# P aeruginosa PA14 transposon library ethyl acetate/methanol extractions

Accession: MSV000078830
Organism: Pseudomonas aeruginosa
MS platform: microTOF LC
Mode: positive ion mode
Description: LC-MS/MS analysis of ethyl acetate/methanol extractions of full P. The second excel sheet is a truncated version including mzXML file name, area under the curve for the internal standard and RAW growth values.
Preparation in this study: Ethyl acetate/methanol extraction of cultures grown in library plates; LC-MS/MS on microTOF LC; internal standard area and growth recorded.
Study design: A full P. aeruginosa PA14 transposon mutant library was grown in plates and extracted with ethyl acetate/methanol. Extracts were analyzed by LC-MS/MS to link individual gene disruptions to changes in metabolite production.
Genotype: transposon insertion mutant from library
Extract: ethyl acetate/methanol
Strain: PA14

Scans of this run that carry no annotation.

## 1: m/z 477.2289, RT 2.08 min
MID, 5-20% at m/z 214.0564, 168.0621, 157.0965, 230.1490, 148.0569, 150.0575, 238.1143, 378.1406, 151.0579, 182.0442, 201.1248, 217.1011, 369.2173, 124.0374, 225.1290, 86.0930, 237.1193.
TOP, 50-100% at m/z 229.1567.

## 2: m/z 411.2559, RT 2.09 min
MID, 5-20% at m/z 215.1335, 70.0678, 163.0781, 181.0909, 187.0839, 202.1351, 129.0635, 220.1076, 171.1525, 310.1318, 315.1508, 221.0353, 235.1070, 223.1100, 183.1553, 269.1377, 214.1294.
TOP, 50-100% at m/z 213.1245.

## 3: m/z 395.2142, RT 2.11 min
MID, 5-20% at m/z 120.0789, 339.1942, 227.1033, 211.1433, 245.1165, 314.1710, 208.1068, 176.0777, 250.1023, 199.1016, 241.1264.
HIGH, 20-50% at m/z 249.0970, 217.1221, 267.1271, 322.1659.
TOP, 50-100% at m/z 266.1268, 110.0734, 155.0910.

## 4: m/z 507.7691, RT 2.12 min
MID, 5-20% at m/z 120.0800, 473.2151, 346.1577, 347.1598, 209.0896, 363.1761, 183.1466.
HIGH, 20-50% at m/z 474.2106, 155.0858, 314.1726, 226.1181, 266.1288, 213.1208, 110.0751, 315.1574, 215.1406, 345.1587.
TOP, 50-100% at m/z 217.1185.

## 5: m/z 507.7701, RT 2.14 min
MID, 5-20% at m/z 155.0932, 235.1152, 180.1117, 328.1722, 237.1209, 296.1597, 209.0965.
HIGH, 20-50% at m/z 266.1243, 191.0792, 363.1753, 474.2094, 110.0716, 345.1680, 346.1566, 70.0651, 159.0900.
TOP, 50-100% at m/z 217.1172, 314.1702.

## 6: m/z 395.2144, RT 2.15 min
MID, 5-20% at m/z 296.1531, 211.1432, 314.1632, 235.1145, 250.1126, 334.1968, 70.0638, 199.1160, 218.1169, 363.1774, 247.1219, 345.1635.
HIGH, 20-50% at m/z 249.0973, 120.0801.
TOP, 50-100% at m/z 110.0720, 266.1260, 217.1217, 155.0927.

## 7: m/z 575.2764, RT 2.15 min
MID, 5-20% at m/z 232.1163, 229.1547, 323.1758, 230.1167, 231.1171, 218.1357, 234.0984, 216.0996.
HIGH, 20-50% at m/z 245.1268, 226.1189, 217.1314, 215.1345, 120.0829, 314.1478, 429.2148.
TOP, 50-100% at m/z 428.2143, 331.1613, 244.1254.

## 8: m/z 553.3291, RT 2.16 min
LOW, 0-5% at m/z 292.2031, 318.1588, 212.1047, 246.1409, 165.1385, 407.2610, 342.1032, 345.6611, 191.0894, 215.1382, 227.0990.
MID, 5-20% at m/z 245.1326, 183.1497, 211.1474, 147.0768, 197.1248, 283.2193.
TOP, 50-100% at m/z 244.1305.

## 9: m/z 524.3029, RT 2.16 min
MID, 5-20% at m/z 195.1098, 183.1507, 218.1286, 346.1590, 215.1336, 295.1595, 227.1036, 300.1483, 116.0701, 209.0443, 448.2486, 187.0142, 213.1469, 363.6657.
HIGH, 20-50% at m/z 217.1193, 244.1277, 315.1823.
TOP, 50-100% at m/z 314.1726.

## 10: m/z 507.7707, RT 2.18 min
MID, 5-20% at m/z 328.1777, 155.0909, 475.2224, 191.0779, 208.1111, 302.1615, 473.2235, 345.1652, 491.2357, 195.1103.
HIGH, 20-50% at m/z 474.2147, 237.1173, 363.1742, 110.0706, 266.1241, 346.1548.
TOP, 50-100% at m/z 217.1191, 314.1700.

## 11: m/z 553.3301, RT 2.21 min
LOW, 0-5% at m/z 229.1548, 184.1532, 213.1180, 292.1875, 126.0570, 70.0670, 343.2070, 130.0533, 101.0698, 327.1821.
MID, 5-20% at m/z 183.1486, 147.0772, 245.1284, 227.1060, 212.1074, 310.2119.
HIGH, 20-50% at m/z 211.1441.
TOP, 50-100% at m/z 244.1290.

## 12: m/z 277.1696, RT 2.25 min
MID, 5-20% at m/z 130.0455, 244.1301, 264.2061, 147.0773, 227.1003, 184.1546, 212.1367, 165.1441, 170.1369, 144.0975, 165.0459, 194.1324, 98.0933.
HIGH, 20-50% at m/z 211.1449, 70.0671, 169.1299, 86.0953.
TOP, 50-100% at m/z 183.1492.

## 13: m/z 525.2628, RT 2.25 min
LOW, 0-5% at m/z 482.2664, 263.1144, 235.1152, 457.1319, 84.0474, 292.7845, 173.8400, 112.0743, 230.1009.
MID, 5-20% at m/z 147.0756, 245.1335, 394.1566, 314.1729, 282.1143, 130.0519, 86.0956.
HIGH, 20-50% at m/z 227.1028.
TOP, 50-100% at m/z 244.1285.

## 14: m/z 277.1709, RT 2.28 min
MID, 5-20% at m/z 244.1284, 151.1209, 194.1276, 212.1433, 264.2126, 84.0454, 98.0619, 140.0332, 142.1152, 110.0726.
HIGH, 20-50% at m/z 169.1345, 147.0764, 86.0968, 70.0678, 130.0500, 227.1001.
TOP, 50-100% at m/z 183.1484, 211.1437.

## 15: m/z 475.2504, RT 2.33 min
MID, 5-20% at m/z 136.0786, 262.1258, 70.0638, 234.1261, 116.0720, 376.1810, 279.1353, 360.2022, 198.1285, 378.1323, 167.1156, 244.1579, 87.0953, 263.1381.
HIGH, 20-50% at m/z 197.1276, 169.1312, 261.1193.
TOP, 50-100% at m/z 233.1280.

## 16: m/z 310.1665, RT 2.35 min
MID, 5-20% at m/z 130.0890, 300.1726, 218.1354, 209.1252, 181.1078, 84.0822, 129.0923, 227.1361, 194.1000, 70.0641, 185.0925, 226.1604, 240.0782.
HIGH, 20-50% at m/z 147.1123, 217.1330, 120.0799, 245.1260.
TOP, 50-100% at m/z 244.1649.

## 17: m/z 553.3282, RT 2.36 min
MID, 5-20% at m/z 183.1422, 553.3315, 246.1226, 423.2151, 440.2469, 70.0657, 280.1726, 147.0734, 231.1070, 324.3253, 326.1663, 309.1547, 441.2400.
HIGH, 20-50% at m/z 245.1235, 227.1030.
TOP, 50-100% at m/z 244.1289, 229.1524, 211.1417.

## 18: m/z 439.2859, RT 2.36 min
MID, 5-20% at m/z 86.0988, 169.1320, 116.0699, 200.1357, 184.1571, 217.1187, 98.0552, 126.0566, 212.1443, 259.1380, 325.2213, 203.1116.
HIGH, 20-50% at m/z 229.1570, 327.2051.
TOP, 50-100% at m/z 211.1428, 183.1470, 213.1214, 326.2081.

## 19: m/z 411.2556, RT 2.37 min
MID, 5-20% at m/z 169.1314, 136.0712, 289.1414, 185.0491, 128.0876, 245.1515, 112.1145, 216.0955, 299.1768, 212.0777, 254.1345, 369.2168, 147.1121.
HIGH, 20-50% at m/z 181.0961, 197.1214.
TOP, 50-100% at m/z 153.1013, 298.1698, 215.1375.

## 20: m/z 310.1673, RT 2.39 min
LOW, 0-5% at m/z 181.0951, 121.0841, 215.1146, 175.1034.
MID, 5-20% at m/z 70.0664, 129.1008, 130.0874, 209.1275, 246.1684, 300.1762, 245.1436, 98.0616.
HIGH, 20-50% at m/z 147.1132, 120.0802, 217.1306, 226.1546, 104.0520.
TOP, 50-100% at m/z 244.1632.

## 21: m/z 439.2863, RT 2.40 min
MID, 5-20% at m/z 98.0553, 116.0699, 306.1451, 212.1493, 327.2059, 204.0880, 84.0823, 226.1592, 291.1175, 337.1485, 167.1517, 223.0011, 323.1499.
TOP, 50-100% at m/z 229.1536, 211.1457, 213.1233, 326.2101, 183.1495.

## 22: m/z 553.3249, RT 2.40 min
MID, 5-20% at m/z 309.1483, 212.1013, 440.2588, 244.1311, 325.1852, 213.0914, 183.1540, 231.1166, 343.1887, 70.0648, 197.1259, 195.0748, 133.0620, 344.1827, 147.0759.
HIGH, 20-50% at m/z 211.1439.
TOP, 50-100% at m/z 230.1143, 229.1533.

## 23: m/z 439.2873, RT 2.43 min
MID, 5-20% at m/z 184.1486, 213.1210, 116.0700, 212.1458, 324.2222, 315.1448, 337.1808, 412.8754, 236.1440, 295.1335, 206.0414, 86.0921, 352.3768.
HIGH, 20-50% at m/z 327.2074.
TOP, 50-100% at m/z 183.1493, 211.1418, 229.1528, 326.2067.

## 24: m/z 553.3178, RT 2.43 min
MID, 5-20% at m/z 231.1205, 195.0827, 325.1833, 326.1900, 343.2028, 70.0662, 230.1456, 184.1102, 245.1223, 377.2211, 376.1695, 86.0929.
HIGH, 20-50% at m/z 211.1441, 244.1284, 309.1494, 440.2529.
TOP, 50-100% at m/z 229.1522, 212.1027.

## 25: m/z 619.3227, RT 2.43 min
MID, 5-20% at m/z 227.1028, 473.2152, 358.1594, 201.1017, 147.1111, 226.1573, 342.1662, 104.0518, 155.0813, 585.3873, 488.2664, 340.6543, 392.2358.
HIGH, 20-50% at m/z 376.1682, 619.3226, 229.1010, 391.2335.
TOP, 50-100% at m/z 244.1653.

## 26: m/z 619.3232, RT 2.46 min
MID, 5-20% at m/z 199.1082, 270.1391, 203.1057, 439.7194, 309.1481, 377.2580, 230.1031, 201.1151, 229.1051, 70.0637, 247.0849, 391.2300, 217.1140.
HIGH, 20-50% at m/z 619.3254, 104.0536, 245.1710.
TOP, 50-100% at m/z 244.1645, 376.1661.

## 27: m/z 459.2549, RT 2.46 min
MID, 5-20% at m/z 229.1494, 361.2034, 70.0659, 264.1436, 242.1553, 201.1212, 86.0948, 240.0979, 315.1537, 217.1292, 116.0931, 205.0999, 206.0779, 195.0918.
HIGH, 20-50% at m/z 169.1318, 197.1305.
TOP, 50-100% at m/z 263.1400, 360.1923.

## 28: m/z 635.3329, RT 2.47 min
MID, 5-20% at m/z 244.1246, 86.0988, 228.1033, 218.1318, 419.2240, 294.1815, 227.1032, 341.2076, 296.1611, 392.2455, 229.1449, 319.0095, 196.0641.
HIGH, 20-50% at m/z 217.1198, 360.1857, 245.1248, 315.1697.
TOP, 50-100% at m/z 314.1723.

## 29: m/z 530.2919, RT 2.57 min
MID, 5-20% at m/z 155.0818, 286.1791, 70.0646, 120.0798, 383.2211, 284.1361, 492.2600, 245.1254, 329.3494, 328.6904, 371.2251, 217.1293, 183.0860, 302.1517, 98.0552, 247.0913.
HIGH, 20-50% at m/z 127.0860.
TOP, 50-100% at m/z 229.1527.

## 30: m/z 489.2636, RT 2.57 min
LOW, 0-5% at m/z 199.1064, 183.1430, 229.1456, 247.1285, 376.1730, 304.1141, 346.1623, 163.0778.
MID, 5-20% at m/z 217.1306, 120.0806, 154.0712, 218.1362, 233.1246, 227.0979, 344.1790, 172.1106.
HIGH, 20-50% at m/z 246.1299.
TOP, 50-100% at m/z 245.1263.

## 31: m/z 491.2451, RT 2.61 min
MID, 5-20% at m/z 228.1034, 173.1093, 251.1358, 231.1200, 414.0159, 183.1082, 196.0464, 279.1388, 323.7403.
HIGH, 20-50% at m/z 245.1285, 217.1334, 344.1799, 120.0775, 229.1158, 211.1390, 199.1106, 345.1868.
TOP, 50-100% at m/z 227.1019.

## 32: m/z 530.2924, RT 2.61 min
MID, 5-20% at m/z 127.0867, 274.1531, 183.1480, 155.0827, 383.2234, 246.1306, 230.1578, 384.2261, 273.1183, 245.1305, 115.0832, 334.1096, 244.1347, 348.1181, 201.0851.
HIGH, 20-50% at m/z 217.1315, 286.1741.
TOP, 50-100% at m/z 229.1520.

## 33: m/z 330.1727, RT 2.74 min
MID, 5-20% at m/z 102.0526, 139.0843, 301.1652, 183.1096, 166.0874.
HIGH, 20-50% at m/z 141.1024, 70.0662, 72.0818, 199.1142, 227.1010, 299.1570, 151.0894.
TOP, 50-100% at m/z 120.0795, 169.0950, 217.1344, 298.1542, 270.1570, 245.1303.

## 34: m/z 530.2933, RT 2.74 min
LOW, 0-5% at m/z 218.1351, 245.1234, 302.1541, 120.0840, 70.0673, 303.1561, 399.1918, 384.2333.
MID, 5-20% at m/z 230.1570, 217.1301, 286.1747, 383.2295, 284.1395, 393.1991, 233.0882.
HIGH, 20-50% at m/z 155.0822, 127.0870.
TOP, 50-100% at m/z 229.1533.

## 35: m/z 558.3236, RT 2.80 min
LOW, 0-5% at m/z 112.0876, 183.1553, 378.2246, 195.1105, 199.1310, 376.1943, 365.2351, 327.2133, 550.3198, 88.0376.
MID, 5-20% at m/z 264.1412, 361.1911, 171.1441, 362.1995, 229.1510, 126.0497.
TOP, 50-100% at m/z 360.1943, 263.1392.

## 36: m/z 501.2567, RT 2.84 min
MID, 5-20% at m/z 245.1247, 229.0962, 233.1243, 231.1127, 184.0781, 188.1060, 301.1904, 365.2250.
HIGH, 20-50% at m/z 136.0732, 213.0873, 70.0648, 337.2216, 155.0760, 217.1352, 261.1211, 252.1371.
TOP, 50-100% at m/z 230.1146, 183.1478.

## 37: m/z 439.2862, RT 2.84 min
LOW, 0-5% at m/z 167.1239, 318.1385, 422.2012, 280.1304, 338.1416, 395.1957.
MID, 5-20% at m/z 327.2080, 211.1468, 230.1569, 86.0971, 244.1603, 226.1535, 71.0703, 127.0799, 394.1826.
HIGH, 20-50% at m/z 326.2057, 183.1463.
TOP, 50-100% at m/z 229.1539.

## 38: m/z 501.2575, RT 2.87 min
MID, 5-20% at m/z 217.1337, 229.1025, 233.1322, 261.1202, 252.1313, 408.1886, 70.0661, 136.0757, 476.2573, 245.1259, 301.1921, 204.1374, 239.1319.
HIGH, 20-50% at m/z 213.0856, 337.2216, 155.0798, 183.1465.
TOP, 50-100% at m/z 230.1136.

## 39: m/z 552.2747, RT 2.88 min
MID, 5-20% at m/z 155.0801, 173.0930, 540.2448, 261.1230, 230.1537, 234.1606, 324.1347, 211.1406, 156.0818, 297.1055, 358.2291, 486.1997.
HIGH, 20-50% at m/z 229.1552, 183.1488, 296.1374, 440.1998.
TOP, 50-100% at m/z 439.1957, 342.1402.

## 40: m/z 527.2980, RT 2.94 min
MID, 5-20% at m/z 120.0801, 284.1339, 127.0852, 136.0789, 302.1414, 245.1328, 332.2135, 215.1429, 376.2141, 215.0775, 383.4243, 276.0911, 213.1096, 371.2077, 346.1708, 230.1219.
HIGH, 20-50% at m/z 155.0809.
TOP, 50-100% at m/z 229.1523.

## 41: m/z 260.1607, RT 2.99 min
MID, 5-20% at m/z 175.0605, 258.1543, 192.9531, 130.0647, 216.9136, 252.9432, 196.0734, 70.0692, 158.1267, 187.0927, 79.0520, 162.9398, 120.0801, 243.1400, 160.0884.
HIGH, 20-50% at m/z 159.0679.
TOP, 50-100% at m/z 260.1637.

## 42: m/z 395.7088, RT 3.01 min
MID, 5-20% at m/z 302.1475, 390.1728, 119.0532, 362.1847, 213.0721, 234.1349, 286.1316, 202.1078, 335.1706.
HIGH, 20-50% at m/z 245.1285, 120.0832, 233.1236, 127.0883, 261.1220, 70.0654, 229.1452.
TOP, 50-100% at m/z 217.1338, 136.0774.

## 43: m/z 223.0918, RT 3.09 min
MID, 5-20% at m/z 152.0385, 88.0375, 171.0245, 197.0739, 196.0819, 169.0242, 178.0329, 150.0332, 153.0418, 195.0746, 181.0820, 206.0229, 156.9663, 180.0685.
HIGH, 20-50% at m/z 207.0571.
TOP, 50-100% at m/z 179.0604.

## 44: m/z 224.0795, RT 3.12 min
LOW, 0-5% at m/z 178.0330.
MID, 5-20% at m/z 171.0524, 180.0651, 198.0775, 170.0644, 172.9751, 152.0429, 182.0785, 209.0671, 224.0815, 154.0494, 160.0238, 184.9799, 153.0401, 172.0626.
HIGH, 20-50% at m/z 207.0582, 197.0741.
TOP, 50-100% at m/z 179.0593.

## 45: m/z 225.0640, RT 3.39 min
LOW, 0-5% at m/z 153.0528, 102.9495, 152.0455, 209.0534, 210.1238, 130.0397, 178.0416, 84.9848.
MID, 5-20% at m/z 180.0656, 225.0631, 181.0775, 208.0565, 129.0417, 170.0601, 122.9678, 197.0689.
HIGH, 20-50% at m/z 207.0560.
TOP, 50-100% at m/z 179.0593.

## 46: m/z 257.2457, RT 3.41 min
MID, 5-20% at m/z 166.0626, 210.0961, 214.1156, 147.0716, 203.0060, 234.9507, 239.1115, 187.0664.
HIGH, 20-50% at m/z 200.0980, 198.0866, 146.0662, 176.0655, 172.0746, 132.0421, 188.0647, 204.1792.
TOP, 50-100% at m/z 175.0585, 159.0671.

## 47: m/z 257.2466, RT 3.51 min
MID, 5-20% at m/z 145.0708, 167.1652, 146.0705, 120.0452, 172.0755, 199.0928, 147.0619, 103.0724, 158.0596, 180.0204, 239.1314, 157.1184, 183.0605, 176.0697, 195.0928.
HIGH, 20-50% at m/z 186.0844.
TOP, 50-100% at m/z 175.0633, 159.0645.

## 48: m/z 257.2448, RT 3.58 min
MID, 5-20% at m/z 177.0380, 146.0592, 176.0657, 242.1671, 132.0422, 154.0655, 183.0637, 202.0900, 134.0714, 156.0816.
HIGH, 20-50% at m/z 172.0747, 188.0684, 186.0832, 162.0535, 198.0916, 147.0715.
TOP, 50-100% at m/z 175.0594, 159.0672.

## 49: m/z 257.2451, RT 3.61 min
MID, 5-20% at m/z 147.0686, 176.0714, 226.1253, 158.0589, 167.0666, 186.0959, 239.0629, 104.0716, 215.1247.
HIGH, 20-50% at m/z 159.0682, 188.0707, 162.0564, 184.0758, 146.0608, 174.0504, 172.0737.
TOP, 50-100% at m/z 175.0634, 198.0866.

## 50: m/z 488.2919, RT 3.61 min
MID, 5-20% at m/z 413.2718, 470.2924, 320.2414, 428.7630, 177.1247, 275.1604, 391.2404, 243.1604, 412.2681, 414.2637, 454.2614, 173.0847, 410.2903, 486.2700, 138.0641, 263.0941, 471.2773.
TOP, 50-100% at m/z 488.2990.

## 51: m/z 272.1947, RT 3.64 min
MID, 5-20% at m/z 154.0654, 236.9874, 160.0720, 188.0966, 97.9923, 253.1401, 202.1080, 200.1103, 265.0927, 183.0535, 184.0796, 168.0812.
HIGH, 20-50% at m/z 186.0832, 172.0757, 159.0619, 244.1250.
TOP, 50-100% at m/z 270.1807, 175.0622.

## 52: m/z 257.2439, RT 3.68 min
MID, 5-20% at m/z 200.1028, 104.0451, 209.0622, 201.0758, 213.1091, 229.1729, 161.0492.
HIGH, 20-50% at m/z 184.0758, 146.0641, 198.0924, 158.0584, 162.0544, 174.0515, 186.0737.
TOP, 50-100% at m/z 159.0671, 188.0699, 175.0616, 172.0722.

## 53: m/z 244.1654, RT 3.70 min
LOW, 0-5% at m/z 146.0578, 186.0730, 189.0766, 130.0717, 169.0822, 232.1254.
MID, 5-20% at m/z 172.0744, 184.0738, 242.1521, 147.0656, 165.9063, 132.1004, 175.0632, 126.1258, 145.0551, 161.1301.
HIGH, 20-50% at m/z 159.0664.
TOP, 50-100% at m/z 244.1664.

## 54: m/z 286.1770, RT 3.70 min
MID, 5-20% at m/z 188.0721, 176.0712, 271.1875, 171.0635, 200.0708, 202.1007, 174.0832, 226.1016, 282.9640.
HIGH, 20-50% at m/z 184.0705, 147.0579, 173.0923, 162.0485, 192.0683.
TOP, 50-100% at m/z 270.1801, 198.0913, 175.0596, 159.0658.

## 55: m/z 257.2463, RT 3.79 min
MID, 5-20% at m/z 146.0603, 242.1558, 130.0645, 196.0731, 188.0710, 144.0513, 176.0682, 158.0550, 189.0812, 212.1055.
HIGH, 20-50% at m/z 198.0887, 162.0551, 147.0640, 186.0775, 172.0746, 183.0678.
TOP, 50-100% at m/z 159.0668, 175.0642.

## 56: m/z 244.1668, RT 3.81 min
LOW, 0-5% at m/z 201.0939, 212.0682, 226.0955, 155.0714, 158.0595, 213.0998, 186.0909, 207.0579, 242.1564.
MID, 5-20% at m/z 184.0677, 185.0804, 175.0645, 172.0808, 130.0644, 76.0214.
HIGH, 20-50% at m/z 159.0677, 160.0719.
TOP, 50-100% at m/z 244.1695.

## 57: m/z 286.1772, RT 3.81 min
MID, 5-20% at m/z 171.0628, 162.0538, 172.0720, 186.0850, 199.0938, 181.9579, 146.0547, 183.0637, 178.0413, 196.0729, 188.0697, 180.0883, 158.0589.
HIGH, 20-50% at m/z 270.1825, 175.0634.
TOP, 50-100% at m/z 286.1756, 159.0655, 198.0906.

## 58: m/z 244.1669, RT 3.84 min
LOW, 0-5% at m/z 202.0809, 197.0743.
MID, 5-20% at m/z 160.0722, 176.0656, 147.0635, 172.0768, 185.0842, 173.0760, 242.1576, 158.0706, 186.0479, 146.0543, 154.0733, 184.0754, 92.0595, 198.0867.
TOP, 50-100% at m/z 244.1697, 159.0671.

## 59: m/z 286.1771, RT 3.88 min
MID, 5-20% at m/z 188.0730, 160.0746, 158.0600, 174.0530, 185.0785, 240.1410, 117.0542, 189.0722, 156.0736, 201.0674.
HIGH, 20-50% at m/z 198.0910, 159.0644, 270.1850, 183.0709, 162.0557.
TOP, 50-100% at m/z 286.1780, 175.0613, 184.0755.

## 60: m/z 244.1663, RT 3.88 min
LOW, 0-5% at m/z 185.1970, 200.0744, 189.0771.
MID, 5-20% at m/z 185.0827, 160.0724, 146.0584, 242.1514, 188.0730, 173.0869, 186.0865, 215.0216, 162.0624, 158.0547, 208.1147.
HIGH, 20-50% at m/z 175.0617, 172.0772.
TOP, 50-100% at m/z 244.1692, 159.0665.

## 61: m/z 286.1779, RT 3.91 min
MID, 5-20% at m/z 162.0556, 176.0659, 185.0797, 183.0662, 158.0570, 172.0790, 226.1177, 160.0759, 147.0551, 227.1273, 242.7721.
HIGH, 20-50% at m/z 175.0635, 159.0668, 184.0733, 188.0678, 199.0945.
TOP, 50-100% at m/z 286.1811, 198.0938.

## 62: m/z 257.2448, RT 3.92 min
MID, 5-20% at m/z 188.0713, 172.0761, 158.0596, 147.0668, 183.0667, 184.0773, 185.0818, 200.1043, 174.0519, 187.0644, 199.0961, 214.1155, 176.0675.
HIGH, 20-50% at m/z 186.0922, 162.0564, 146.0566.
TOP, 50-100% at m/z 159.0668, 175.0632.

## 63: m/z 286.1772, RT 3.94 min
MID, 5-20% at m/z 185.0840, 172.0749, 187.0600, 254.1449, 174.0577, 176.0680, 212.1095, 226.1281, 143.0967, 158.0594, 162.0459, 201.0701.
HIGH, 20-50% at m/z 175.0613, 198.0885, 184.0801, 159.0690, 186.0560.
TOP, 50-100% at m/z 286.1791.

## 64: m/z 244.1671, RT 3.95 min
LOW, 0-5% at m/z 175.0629, 198.0937, 188.0770, 125.0189, 146.0587, 183.0681, 199.1016, 145.0608, 153.0858, 162.0540.
MID, 5-20% at m/z 172.0751, 242.1548, 185.0832, 160.0735, 173.0783.
HIGH, 20-50% at m/z 184.0751.
TOP, 50-100% at m/z 244.1681, 159.0678.

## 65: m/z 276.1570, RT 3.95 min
MID, 5-20% at m/z 147.0671, 231.1750, 132.0274, 273.1965, 134.0712, 148.0879, 202.0805, 186.0825, 200.9225, 230.1199, 169.9704, 259.1515, 173.0758, 189.0768, 160.0757, 146.0704.
TOP, 50-100% at m/z 274.1784, 175.0642.

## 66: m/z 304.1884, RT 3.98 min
MID, 5-20% at m/z 184.0771, 183.0626, 158.0588, 175.0592, 199.0953, 304.1859, 160.0748, 302.2169, 226.1152, 185.0722, 268.1364, 105.0424, 224.8900.
HIGH, 20-50% at m/z 159.0670, 176.0656, 287.1889, 198.0867.
TOP, 50-100% at m/z 286.1794.

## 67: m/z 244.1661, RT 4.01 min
LOW, 0-5% at m/z 188.0618, 105.0295, 184.0757, 242.1572, 119.0556.
MID, 5-20% at m/z 175.0655, 172.0755, 187.0667, 173.0795, 160.0724, 186.0543, 92.0521, 202.0900, 130.0576, 200.0654.
HIGH, 20-50% at m/z 159.0658.
TOP, 50-100% at m/z 244.1681.

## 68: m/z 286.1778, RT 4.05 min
MID, 5-20% at m/z 175.0623, 146.0588, 183.0707, 270.1896, 187.0899, 176.0722, 158.0625, 284.1993, 170.0621, 200.0692, 162.0518, 199.0936.
HIGH, 20-50% at m/z 159.0677, 198.0896, 184.0750, 240.1369, 172.0723.
TOP, 50-100% at m/z 286.1786.

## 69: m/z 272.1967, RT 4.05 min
LOW, 0-5% at m/z 120.0412, 149.0982, 183.0717.
MID, 5-20% at m/z 173.0812, 168.0813, 198.0799, 212.1389, 188.0663, 132.0422, 147.0660.
HIGH, 20-50% at m/z 185.0812, 160.0745, 186.0869, 175.0601.
TOP, 50-100% at m/z 270.1859, 159.0683, 172.0741, 184.0768.

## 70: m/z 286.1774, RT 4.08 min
MID, 5-20% at m/z 198.0908, 172.0728, 186.0621, 160.0702, 188.0681, 183.0680, 146.0592, 185.0800, 201.0764, 212.1035, 268.1650, 174.0597, 158.0620.
HIGH, 20-50% at m/z 159.0683, 175.0620, 184.0728, 162.0535.
TOP, 50-100% at m/z 286.1815.

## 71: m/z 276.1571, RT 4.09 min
MID, 5-20% at m/z 133.0549, 230.1133, 147.0635, 162.0510, 186.0783, 130.0648, 159.0688, 148.0726, 189.0742, 250.9323, 146.0629, 184.0710, 256.1714.
HIGH, 20-50% at m/z 176.0671, 202.0902, 188.0683.
TOP, 50-100% at m/z 175.0604, 274.1800.

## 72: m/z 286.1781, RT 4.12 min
MID, 5-20% at m/z 162.0533, 183.0657, 160.0717, 212.1087, 158.0587, 240.1351, 202.0884, 199.0935, 146.0593, 174.0544, 132.0419.
HIGH, 20-50% at m/z 198.0912, 175.0627, 186.0618, 184.0762, 172.0755.
TOP, 50-100% at m/z 286.1782, 159.0670.

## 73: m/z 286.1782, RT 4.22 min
MID, 5-20% at m/z 183.0693, 158.0585, 172.0754, 176.0697, 144.0471, 188.0693, 284.1962, 185.0801, 130.0623, 240.1329, 201.0738.
HIGH, 20-50% at m/z 198.0895, 184.0768, 175.0641, 186.0838, 162.0546.
TOP, 50-100% at m/z 286.1812, 159.0682.

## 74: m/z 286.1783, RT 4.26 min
MID, 5-20% at m/z 162.0563, 199.0950, 185.0814, 183.0680, 188.0681, 158.0612, 146.0598, 174.0553, 212.1068, 176.0715, 173.0799, 156.0787.
HIGH, 20-50% at m/z 198.0903, 175.0619, 184.0745, 172.0753.
TOP, 50-100% at m/z 286.1796, 159.0669.
